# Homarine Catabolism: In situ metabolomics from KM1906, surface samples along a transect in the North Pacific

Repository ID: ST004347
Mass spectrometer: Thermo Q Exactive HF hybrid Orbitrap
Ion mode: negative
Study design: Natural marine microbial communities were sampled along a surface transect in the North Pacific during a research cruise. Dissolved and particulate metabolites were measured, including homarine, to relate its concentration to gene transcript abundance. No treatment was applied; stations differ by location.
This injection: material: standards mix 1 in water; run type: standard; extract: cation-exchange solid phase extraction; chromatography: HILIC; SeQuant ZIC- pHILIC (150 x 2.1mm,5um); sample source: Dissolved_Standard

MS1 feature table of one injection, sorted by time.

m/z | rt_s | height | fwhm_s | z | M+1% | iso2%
96.008 | 4 | 3.7e5 | 22 | - | - | -
122.035 | 4 | 2.8e5 | 7 | - | - | -
82.960 | 4 | 1.1e5 | 11 | - | - | -
161.045 | 5 | 3.5e5 | 3 | - | - | -
99.008 | 5 | 3.4e5 | 4 | - | - | -
173.118 | 5 | 3.4e5 | 5 | - | - | -
175.061 | 5 | 3.4e5 | 3 | - | - | -
129.018 | 5 | 3.2e5 | 5 | - | - | -
187.133 | 5 | 3.1e5 | 4 | - | - | -
131.034 | 5 | 3.0e5 | 5 | - | - | -
98.024 | 5 | 3.0e5 | 7 | - | - | -
145.051 | 5 | 2.7e5 | 6 | - | - | -
101.023 | 5 | 2.6e5 | 6 | - | - | -
159.066 | 5 | 2.3e5 | 5 | - | - | -
189.077 | 5 | 2.2e5 | 4 | - | - | -
129.055 | 5 | 2.0e5 | 6 | - | - | -
124.005 | 5 | 2.0e5 | 6 | - | - | -
171.066 | 5 | 2.0e5 | 7 | - | - | -
143.915 | 5 | 1.9e5 | 6 | - | - | -
137.023 | 5 | 1.9e5 | 4 | - | - | -
88.003 | 5 | 1.8e5 | 4 | - | - | -
201.149 | 5 | 1.8e5 | 3 | - | - | -
187.061 | 5 | 1.7e5 | 3 | - | - | -
201.113 | 5 | 1.4e5 | 4 | - | - | -
215.165 | 5 | 1.3e5 | 4 | - | - | -
192.911 | 6 | 4.1e5 | 4 | - | - | -
103.039 | 6 | 3.3e5 | 10 | - | - | -
145.086 | 6 | 1.3e5 | 7 | - | - | -
131.070 | 6 | 1.3e5 | 16 | - | - | -
100.985 | 7 | 4.2e5 | 21 | - | - | -
82.040 | 7 | 1.8e5 | 6 | - | - | -
116.958 | 7 | 1.4e5 | 10 | - | - | -
61.998 | 7 | 1.3e5 | 6 | - | - | -
122.967 | 7 | 1.3e5 | 13 | - | - | -
118.917 | 8 | 3.5e5 | 14 | - | - | -
146.965 | 8 | 2.7e5 | 4 | - | - | -
130.991 | 8 | 2.0e5 | 6 | - | - | -
138.941 | 8 | 7.8e4 | 16 | - | - | -
95.975 | 9 | 7.0e4 | 6 | - | - | -
112.998 | 11 | 1.1e5 | 19 | - | - | -
